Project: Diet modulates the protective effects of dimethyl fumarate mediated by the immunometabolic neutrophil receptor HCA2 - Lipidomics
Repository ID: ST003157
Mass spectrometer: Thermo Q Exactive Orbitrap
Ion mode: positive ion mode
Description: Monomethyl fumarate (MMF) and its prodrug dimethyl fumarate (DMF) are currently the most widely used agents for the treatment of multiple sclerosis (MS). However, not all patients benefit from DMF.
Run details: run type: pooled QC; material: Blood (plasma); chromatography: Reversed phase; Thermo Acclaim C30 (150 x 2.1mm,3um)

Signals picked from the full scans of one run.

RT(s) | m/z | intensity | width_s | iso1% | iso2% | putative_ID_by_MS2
1198 | 996.7994 | 4.6e7 | 30 | 75 | - | C65H106NO6+
1198 | 1830.4724 | 1.6e7 | 13 | 129 | 76 |
1198 | 1022.8159 | 1.5e7 | 14 | 76 | - | C67H108NO6+
1201 | 946.7847 | 9.5e8 | 11 | 68 | - |
1201 | 870.7544 | 4.6e8 | 25 | 60 | - |
1201 | 951.7391 | 1.0e8 | 13 | 69 | - |
1201 | 597.4869 | 1.6e7 | 11 | 44 | - | C37H66NaO4+
1201 | 1804.4572 | 1.5e7 | 13 | 123 | 92 |
1201 | 853.7276 | 1.3e7 | 16 | 68 | 20 |
1209 | 998.8154 | 6.0e7 | 16 | 72 | - |
1209 | 858.7543 | 4.3e7 | 13 | 60 | 19 |
1209 | 884.7701 | 3.0e7 | 16 | 62 | - |
1212 | 972.8006 | 2.5e8 | 14 | 67 | - | C63H106NO6+
1212 | 927.7395 | 1.1e8 | 14 | 68 | 22 |
1212 | 1704.4259 | 2.6e7 | 8 | 112 | - |
1212 | 1678.4127 | 2.3e7 | 8 | 123 | - |
1212 | 977.7555 | 1.7e7 | 27 | 67 | - |
1212 | 625.5184 | 1.6e7 | 24 | 43 | - | C41H69O4+
1212 | 1807.4751 | 1.4e7 | 19 | - | - |
1215 | 922.7852 | 1.5e9 | 14 | 66 | - |
1215 | 794.7229 | 8.5e8 | 11 | 54 | 15 |
1215 | 820.7385 | 6.8e8 | 14 | 57 | 18 |
1215 | 768.7073 | 4.5e8 | 11 | 50 | 14 |
1215 | 521.4560 | 1.0e8 | 11 | 36 | - | C33H62O5 [M+H-H2O]+
1215 | 495.4402 | 1.0e8 | 11 | 33 | - |
1215 | 549.4874 | 9.0e7 | 14 | 41 | - | C35H65O4+
1215 | 799.6777 | 7.3e7 | 11 | 57 | 17 |
1215 | 577.5188 | 7.1e7 | 11 | 41 | - |
1215 | 523.4722 | 5.8e7 | 14 | 36 | - |
1215 | 825.6933 | 5.6e7 | 11 | 56 | 18 |
1215 | 773.6626 | 4.3e7 | 11 | 51 | - |
1215 | 1572.4154 | 3.5e7 | 14 | 41 | 22 |
1215 | 1577.3704 | 3.1e7 | 11 | 56 | - |
1215 | 1602.3821 | 2.6e7 | 11 | 117 | 65 |
1215 | 1597.4270 | 2.4e7 | 8 | - | - |
1215 | 623.5027 | 2.1e7 | 11 | 38 | - |
1215 | 1699.4749 | 2.0e7 | 11 | 140 | - |
1215 | 1599.4343 | 1.8e7 | 11 | - | - |
1215 | 905.7594 | 1.8e7 | 11 | - | - | C59H100O6 [M+H]+
1215 | 1673.4589 | 1.8e7 | 11 | 114 | - |
1215 | 1730.4412 | 1.5e7 | 11 | 115 | - |
1215 | 1725.4886 | 1.4e7 | 14 | 119 | - |
1215 | 926.7978 | 1.3e7 | 11 | - | - |
1217 | 846.7545 | 1.1e9 | 13 | 59 | 19 | TG 50:3, C53H96O6 [M+NH4]+
1217 | 851.7092 | 8.5e7 | 11 | 61 | 20 |
1217 | 547.4717 | 4.6e7 | 11 | 42 | - | C35H64O5 [M+H-H2O]+
1217 | 551.5035 | 4.2e7 | 11 | 43 | 8 |
1217 | 1649.4562 | 2.7e7 | 11 | 110 | 66 |
1217 | 1628.3975 | 2.6e7 | 11 | 117 | 70 |
1217 | 1654.4127 | 2.6e7 | 11 | 112 | 63 |
1217 | 1623.4435 | 2.5e7 | 11 | 135 | 68 |
1217 | 1757.4607 | 1.5e7 | 8 | - | - |
1217 | 1751.5058 | 1.5e7 | 11 | 135 | - |
1220 | 573.4873 | 6.0e7 | 13 | 41 | - |
1223 | 898.7857 | 3.1e9 | 14 | 63 | 21 | TG 54:5, C57H100O6 [M+NH4]+
1223 | 575.5031 | 2.3e8 | 16 | 39 | - | C37H67O4+
1223 | 601.5188 | 1.9e8 | 16 | 39 | - | C39H70O5 [M+H-H2O]+
1223 | 1753.5212 | 9.4e7 | 14 | 120 | 80 |
1223 | 1727.5056 | 7.6e7 | 14 | 117 | 74 |
1223 | 872.7007 | 1.9e7 | 14 | 60 | - |
1225 | 872.7711 | 3.3e9 | 14 | 62 | 19 |
1225 | 948.8009 | 5.3e8 | 16 | 67 | - |
1225 | 599.5032 | 2.0e8 | 14 | 41 | - |
1225 | 877.7254 | 1.7e8 | 16 | 60 | - |
1225 | 903.7402 | 1.5e8 | 25 | 64 | - | C57H100O6 [M+Na]+
1225 | 855.7444 | 7.1e7 | 11 | 57 | 18 |
1225 | 1758.4750 | 6.2e7 | 14 | 113 | 71 |
1225 | 881.7591 | 5.0e7 | 14 | 60 | 23 |
1225 | 1779.5347 | 4.5e7 | 14 | 106 | 69 |
1225 | 1732.4596 | 4.1e7 | 14 | 119 | 83 |
1225 | 1784.4893 | 2.9e7 | 19 | 119 | 78 |
1225 | 1803.5376 | 1.6e7 | 16 | 127 | - |
1225 | 1777.5208 | 1.3e7 | 22 | 110 | - |
1228 | 974.8145 | 8.8e7 | 30 | 69 | - | TG 60:9, C63H104O6 [M+NH4]+
1228 | 953.7557 | 3.1e7 | 19 | 65 | - |
1228 | 910.7844 | 1.8e7 | 22 | 65 | - |
1228 | 1783.4733 | 1.4e7 | 19 | - | - |
1228 | 1808.4884 | 1.4e7 | 16 | 129 | - |
1231 | 808.7391 | 2.1e7 | 11 | 53 | - |
1234 | 860.7708 | 1.3e8 | 11 | 63 | 19 | TG 51:3, C54H98O6 [M+NH4]+
1234 | 1000.8320 | 4.5e7 | 14 | 72 | 26 |
1234 | 865.7263 | 1.7e7 | 11 | 56 | - |
1234 | 936.8000 | 1.3e7 | 19 | 60 | - | C60H106NO6+
1237 | 924.8010 | 1.2e9 | 14 | 65 | - |
1237 | 929.7554 | 1.2e8 | 11 | 62 | - |
1237 | 886.7861 | 9.2e7 | 14 | 59 | 18 | TG 53:4, C56H100O6 [M+NH4]+
1237 | 1810.5036 | 2.6e7 | 17 | 121 | 78 |
1237 | 625.5189 | 2.5e7 | 14 | 39 | - |
1237 | 955.7705 | 2.5e7 | 19 | 63 | 22 |
1237 | 1805.5478 | 2.3e7 | 22 | 124 | 80 |
1237 | 1836.5178 | 1.4e7 | 14 | 118 | 68 |
1239 | 950.8157 | 2.7e8 | 24 | 69 | - | TG 58:7, C61H104O6 [M+NH4]+
1239 | 834.7542 | 9.8e7 | 17 | 56 | 16 | TG 49:2, C52H96O6 [M+NH4]+
1239 | 976.8314 | 7.9e7 | 21 | 70 | - | C63H106O6 [M+NH4]+
1239 | 912.7998 | 2.1e7 | 24 | 69 | - | TG 55:5, C58H102O6 [M+NH4]+
1239 | 1715.5015 | 1.6e7 | 8 | 106 | 77 |
1242 | 848.7709 | 2.1e9 | 16 | 58 | 18 | TG 50:2, C53H98O6 [M+NH4]+
1242 | 829.7988 | 1.2e9 | 11 | 56 | 17 |
1242 | 822.7554 | 9.4e8 | 13 | 55 | 17 |
1242 | 549.4877 | 2.4e8 | 11 | 35 | - | C35H65O4+
1242 | 570.5471 | 2.3e8 | 11 | 37 | - |
1242 | 523.4721 | 1.3e8 | 11 | 34 | 7 | C33H64O5 [M+H-H2O]+
1242 | 853.7253 | 9.4e7 | 16 | 62 | 20 |
1242 | 1653.4927 | 5.1e7 | 10 | 104 | 66 |
1242 | 827.7105 | 4.7e7 | 8 | 54 | - |
1242 | 1665.4886 | 3.4e7 | 8 | - | - |
1242 | 1658.4457 | 2.5e7 | 10 | 118 | - |
1242 | 1628.4783 | 2.1e7 | 8 | - | - |
1242 | 1756.5422 | 2.0e7 | 11 | - | - |
1242 | 1691.5024 | 2.0e7 | 16 | 95 | - |
1242 | 1729.5208 | 1.7e7 | 8 | 102 | - |
1242 | 1633.4319 | 1.5e7 | 8 | - | - |
1245 | 577.5192 | 2.6e8 | 13 | 37 | 10 | C37H69O4+
1245 | 796.7391 | 1.3e8 | 13 | 58 | 16 | TG 46:0, C49H94O6 [M+NH4]+
1245 | 1705.5230 | 9.9e7 | 13 | 120 | 78 |
1245 | 1679.5072 | 6.2e7 | 10 | 126 | 79 |
1245 | 1686.5584 | 3.8e7 | 10 | 106 | 68 |
1245 | 1684.4592 | 3.1e7 | 16 | 120 | 65 |
1245 | 1782.5554 | 2.0e7 | 16 | - | - |
1245 | 1713.5826 | 1.5e7 | 10 | - | - |
1247 | 874.7870 | 4.7e9 | 13 | 61 | 20 |
1247 | 900.8016 | 2.3e9 | 16 | 64 | - |
1247 | 601.5191 | 3.7e8 | 10 | 41 | - |
1247 | 575.5034 | 3.0e8 | 13 | 40 | - | C37H67O4+
1247 | 1731.5386 | 1.7e8 | 10 | 121 | 72 |
1247 | 879.7411 | 1.7e8 | 16 | 61 | - | C55H100O6 [M+Na]+
1247 | 1757.5533 | 1.2e8 | 10 | 115 | 73 |
1247 | 1736.4912 | 6.1e7 | 18 | 131 | 75 |
1247 | 1762.5058 | 4.7e7 | 13 | 131 | 87 |
1247 | 551.5036 | 4.4e7 | 18 | 43 | 8 | C35H67O4+
1247 | 1710.4746 | 4.2e7 | 13 | 107 | 60 |
1247 | 1783.5675 | 3.8e7 | 13 | 114 | 77 |
1247 | 857.7601 | 3.4e7 | 13 | 73 | 26 |
1250 | 1788.5224 | 2.1e7 | 16 | 133 | 82 |
1250 | 884.7793 | 1.3e7 | 18 | - | - |
1252 | 599.5031 | 1.4e7 | 11 | - | - |
1255 | 926.8167 | 8.1e8 | 16 | 65 | - |
1255 | 862.7869 | 1.7e8 | 13 | 60 | 19 |
1255 | 905.7561 | 1.1e8 | 18 | 63 | - |
1255 | 836.7711 | 6.1e7 | 13 | 58 | - | TG 49:1, C52H98O6 [M+NH4]+
1255 | 688.6029 | 3.0e7 | 11 | 51 | - | CE 20:5, C47H74O2 [M+NH4]+
1255 | 627.5348 | 2.0e7 | 16 | 39 | - |
1258 | 952.8323 | 2.7e8 | 11 | 68 | - | C61H110NO6+
1258 | 888.8020 | 1.6e8 | 11 | 64 | 22 |
1258 | 978.8477 | 8.1e7 | 11 | 68 | 26 |
1258 | 931.7715 | 7.2e7 | 13 | 65 | - |
1258 | 914.8166 | 4.9e7 | 13 | 70 | - | TG 55:4, C58H104O6 [M+NH4]+
1258 | 957.7879 | 3.0e7 | 11 | 68 | 29 |
1258 | 893.7577 | 2.2e7 | 13 | - | - |
1258 | 867.7416 | 2.0e7 | 11 | - | - |
1258 | 810.7552 | 1.7e7 | 11 | 65 | - |
1261 | 714.6189 | 1.2e9 | 11 | 54 | 15 |
1261 | 719.5735 | 2.2e8 | 8 | 53 | - |
1261 | 1412.2073 | 1.6e8 | 8 | - | - |
1261 | 697.5920 | 2.8e7 | 11 | - | - |
1263 | 1573.3870 | 3.3e7 | 8 | 117 | 69 |
1263 | 1578.3413 | 1.3e7 | 13 | 141 | 70 |
1265 | 876.8027 | 5.5e9 | 13 | 61 | 20 |
1265 | 902.8168 | 1.9e9 | 16 | 64 | 21 | TG 54:3, C57H104O6 [M+NH4]+
1265 | 850.7869 | 1.4e9 | 13 | 60 | 18 |
1265 | 577.5191 | 6.4e8 | 13 | 41 | 9 | C37H69O4+
1265 | 603.5347 | 4.9e8 | 10 | 45 | 10 | C39H72O5 [M+H-H2O]+
1265 | 881.7565 | 2.5e8 | 13 | 66 | 19 |
1265 | 1735.5696 | 1.3e8 | 10 | 125 | - |
1265 | 1740.5238 | 8.2e7 | 10 | 121 | 76 |
1265 | 1709.5538 | 7.3e7 | 13 | - | - |
1265 | 1761.5851 | 6.7e7 | 10 | 121 | 76 |
1265 | 1714.5080 | 4.3e7 | 16 | - | - |
1265 | 1766.5378 | 4.1e7 | 10 | 128 | 81 |
1265 | 1787.5992 | 1.8e7 | 10 | 121 | - |
1268 | 928.8322 | 4.2e8 | 13 | 65 | - | TG 56:4, C59H106O6 [M+NH4]+
1268 | 824.7706 | 1.5e8 | 10 | 58 | 18 |
1268 | 907.7714 | 1.2e8 | 16 | 63 | - |
1268 | 551.5034 | 1.1e8 | 13 | 36 | 8 |
1268 | 855.7419 | 7.0e7 | 13 | 57 | 22 |
1268 | 629.5505 | 1.8e7 | 10 | 53 | - |
1268 | 1361.1880 | 1.3e7 | 13 | - | - |
1271 | 954.8478 | 8.7e7 | 14 | 62 | - |
1271 | 1337.1886 | 7.9e7 | 11 | - | - |
1271 | 664.6030 | 6.8e7 | 11 | 48 | 13 | CE 18:3, C45H74O2 [M+NH4]+
1271 | 933.7873 | 3.5e7 | 13 | 64 | - |
1271 | 1311.1715 | 2.3e7 | 8 | - | - |
1271 | 1554.3378 | 1.4e7 | 11 | 130 | 83 |
1274 | 890.8172 | 8.2e7 | 14 | 62 | 18 | TG 53:2, C56H104O6 [M+NH4]+
1276 | 690.6190 | 2.5e9 | 11 | 53 | 14 | CE 20:4, C47H76O2 [M+NH4]+
1276 | 369.3515 | 1.9e9 | 11 | 31 | 4 |
1276 | 1363.2057 | 1.8e9 | 11 | 103 | 54 |
1276 | 673.5924 | 9.2e7 | 11 | 49 | 14 |
1276 | 2036.7905 | 6.7e7 | 11 | 75 | - |
1276 | 1041.9363 | 4.7e7 | 11 | 81 | 32 |
1276 | 864.8014 | 3.2e7 | 14 | 70 | 20 | TG 51:1, C54H102O6 [M+NH4]+
1276 | 916.8321 | 3.2e7 | 16 | 70 | - | TG 55:3, C58H106O6 [M+NH4]+
1279 | 695.5731 | 3.5e8 | 14 | 52 | 13 |
1279 | 1368.1571 | 7.8e7 | 14 | 104 | 57 |
1282 | 716.6341 | 2.0e8 | 14 | 54 | 16 | CE 22:5, C49H78O2 [M+NH4]+
1282 | 1389.2189 | 1.0e8 | 11 | 104 | 59 |
1285 | 904.8334 | 9.8e8 | 11 | 62 | 20 | TG 54:2, C57H106O6 [M+NH4]+
1285 | 878.8178 | 6.6e8 | 11 | 61 | 19 |
1285 | 930.8482 | 3.3e8 | 14 | 64 | 23 |
1285 | 909.7878 | 1.1e8 | 11 | 63 | 22 |
1285 | 605.5505 | 8.2e7 | 11 | 47 | - | C39H73O4+
1285 | 883.7728 | 7.6e7 | 11 | 56 | 20 |
1285 | 704.6341 | 6.0e7 | 11 | 50 | - |
1285 | 721.5893 | 5.8e7 | 11 | 53 | 13 |
1285 | 956.8638 | 5.5e7 | 16 | 67 | - | TG 58:4, C61H110O6 [M+NH4]+
1285 | 383.3669 | 4.4e7 | 11 | 30 | - |
1285 | 579.5350 | 4.0e7 | 11 | 40 | - |
1285 | 935.8035 | 3.5e7 | 11 | 63 | 20 |
1285 | 631.5662 | 3.1e7 | 16 | 52 | 13 |
1287 | 1263.1736 | 4.9e8 | 11 | 93 | 44 |
1287 | 640.6028 | 1.5e8 | 8 | - | - |
1287 | 852.8019 | 1.1e8 | 11 | 60 | - |
1287 | 1313.1880 | 5.7e7 | 8 | 95 | - |
1287 | 1339.2024 | 4.5e7 | 11 | 108 | - |
1287 | 992.9242 | 3.7e7 | 8 | - | - |
1287 | 1327.2022 | 2.2e7 | 11 | - | - |
1290 | 1289.1895 | 4.8e8 | 8 | 98 | 48 |
1290 | 1937.7716 | 8.0e7 | 11 | 138 | 101 |
1290 | 1272.1625 | 1.4e7 | 8 | 87 | 52 |
1293 | 666.6188 | 1.8e9 | 11 | 50 | 12 | CE 18:2, C45H76O2 [M+NH4]+
1293 | 1315.2051 | 1.7e9 | 11 | 100 | 50 | C90H156NO4+
1293 | 370.3544 | 5.3e8 | 16 | 14 | - |
1293 | 1017.9366 | 1.2e8 | 11 | 80 | 34 |
1293 | 1963.7867 | 1.2e8 | 11 | 150 | - |
1293 | 1298.1784 | 2.5e7 | 11 | 107 | 59 |
1293 | 1237.1563 | 2.3e7 | 11 | 99 | 50 |
1293 | 649.5922 | 2.3e7 | 11 | 48 | 12 |
1296 | 1341.2183 | 3.0e8 | 14 | 99 | 50 |
1296 | 692.6338 | 2.5e8 | 14 | 52 | 15 | CE 20:3, C47H78O2 [M+NH4]+
1296 | 671.5732 | 1.8e8 | 17 | 49 | - |
1296 | 1320.1567 | 6.2e7 | 14 | 99 | 49 |
1296 | 1989.8006 | 1.9e7 | 11 | 149 | - |
1296 | 1968.7322 | 1.4e7 | 14 | 141 | 106 |
1296 | 918.8481 | 1.4e7 | 17 | 82 | - | TG 55:2, C58H108O6 [M+NH4]+
1298 | 697.5890 | 7.6e7 | 14 | 52 | 19 |
1298 | 1329.2186 | 7.1e7 | 17 | 97 | - |
1298 | 1367.2343 | 4.8e7 | 14 | 95 | 48 |
1298 | 1346.1717 | 3.1e7 | 11 | 105 | 51 |
1298 | 810.7909 | 1.7e7 | 11 | 49 | - |
1298 | 888.8384 | 1.4e7 | 11 | 73 | - |
1298 | 836.8061 | 1.4e7 | 11 | 50 | - | C53H102O5 [M+NH4]+
1301 | 1303.2054 | 4.4e7 | 11 | 99 | 57 |
1301 | 680.6335 | 3.7e7 | 19 | 46 | 14 |
1301 | 383.3668 | 3.6e7 | 14 | 32 | - |
1301 | 862.8224 | 2.2e7 | 14 | 67 | - | C55H108NO5+
1301 | 1355.2339 | 2.1e7 | 11 | 103 | 55 |
1301 | 565.5554 | 1.9e7 | 11 | 38 | - |
1304 | 906.8491 | 1.1e8 | 11 | 65 | 21 | TG 54:1, C57H108O6 [M+NH4]+
1304 | 932.8647 | 1.0e8 | 14 | 65 | 23 |
1304 | 958.8802 | 9.3e7 | 11 | 68 | - | TG 58:3, C61H112O6 [M+NH4]+
1304 | 880.8334 | 4.3e7 | 11 | 59 | - |
1304 | 397.3827 | 2.4e7 | 14 | 31 | - |
1304 | 963.8356 | 1.5e7 | 11 | 55 | - |
1304 | 937.8193 | 1.5e7 | 14 | 60 | - |
1304 | 911.8042 | 1.4e7 | 11 | 64 | - | C57H108NaO6+
1306 | 984.8961 | 3.2e7 | 11 | 69 | - | TG 60:4, C63H114O6 [M+NH4]+
1309 | 1333.3204 | 2.5e8 | 8 | 95 | 48 |
1309 | 1338.2731 | 2.8e7 | 8 | 90 | 45 |
1312 | 369.3513 | 1.1e9 | 14 | 29 | 5 | C27H45+
1312 | 1319.2366 | 1.0e9 | 11 | 100 | 48 |
1312 | 1326.2782 | 6.6e8 | 11 | 97 | 49 |
1312 | 668.6339 | 4.2e8 | 14 | 51 | 13 | CE 18:1, C45H78O2 [M+NH4]+
1312 | 1977.8835 | 2.1e8 | 8 | 73 | 36 |
1312 | 675.6774 | 1.6e8 | 11 | 50 | - |
1312 | 1969.8335 | 1.5e8 | 11 | 143 | 110 |
1312 | 1019.9520 | 1.1e8 | 14 | 79 | 33 |
1312 | 1324.1887 | 7.2e7 | 14 | 95 | 47 |
1312 | 1331.2312 | 6.3e7 | 14 | 95 | 41 |
1312 | 673.5895 | 6.2e7 | 17 | 47 | 12 |
1312 | 1302.2088 | 4.9e7 | 11 | - | - |
1312 | 1325.2717 | 4.6e7 | 11 | - | - |
1312 | 1310.2567 | 3.2e7 | 17 | - | - |
1312 | 1974.7778 | 2.7e7 | 11 | 136 | - |
1312 | 1981.8221 | 2.7e7 | 11 | - | - |
1315 | 1300.2627 | 1.5e8 | 11 | 90 | 42 |
1315 | 1943.8181 | 1.3e8 | 8 | 147 | 107 |
1315 | 1950.8686 | 6.6e7 | 11 | 153 | - |
1315 | 864.8374 | 1.6e7 | 11 | 55 | 15 |
1315 | 916.8688 | 1.4e7 | 14 | 59 | - |
1315 | 565.5550 | 1.3e7 | 14 | - | - |
1318 | 1293.2210 | 5.2e8 | 11 | 97 | 48 |
1318 | 1267.2055 | 1.7e8 | 11 | 92 | 44 |
1318 | 1918.8065 | 1.5e8 | 11 | - | - |
1318 | 1891.7879 | 4.8e7 | 8 | 150 | 104 |
1318 | 642.6181 | 4.7e7 | 11 | 49 | 12 |
1318 | 1298.1746 | 4.5e7 | 14 | 102 | 50 |
1318 | 1276.1932 | 3.9e7 | 11 | 88 | 44 |
1318 | 1925.8594 | 3.4e7 | 14 | - | - |
1318 | 1250.1779 | 3.0e7 | 8 | 97 | 45 |
1318 | 1948.7653 | 2.1e7 | 11 | 144 | - |
1318 | 890.8533 | 2.0e7 | 14 | 62 | - |
1320 | 960.8958 | 3.4e7 | 14 | 76 | - | TG 58:2, C61H114O6 [M+NH4]+
1320 | 1922.7506 | 2.9e7 | 11 | 141 | 94 |
1320 | 986.9115 | 2.9e7 | 14 | 70 | - | TG 60:3, C63H116O6 [M+NH4]+
1320 | 1272.1604 | 2.9e7 | 11 | 98 | 45 |
1320 | 1307.2332 | 2.8e7 | 14 | 92 | - |
1320 | 934.8799 | 2.8e7 | 11 | 64 | 23 |
1320 | 1896.7391 | 1.9e7 | 11 | 148 | 102 |
1320 | 1334.2492 | 1.6e7 | 16 | 51 | 22 |
1320 | 908.8644 | 1.6e7 | 14 | 60 | 20 | TG 54:0, C57H110O6 [M+NH4]+
1323 | 1281.2214 | 1.3e7 | 12 | 101 | 87 |
1329 | 892.8718 | 2.1e7 | 12 | 61 | 21 |
1329 | 619.6036 | 1.6e7 | 12 | 47 | - |
1332 | 593.5880 | 1.5e7 | 12 | 44 | - |
1338 | 962.9136 | 1.5e7 | 14 | 66 | 24 |
1340 | 1323.2705 | 3.5e7 | 11 | 96 | 47 |
1340 | 1328.2244 | 2.7e7 | 11 | 98 | 47 |
1690 | 876.7950 | 1.4e7 | 6 | 56 | - |
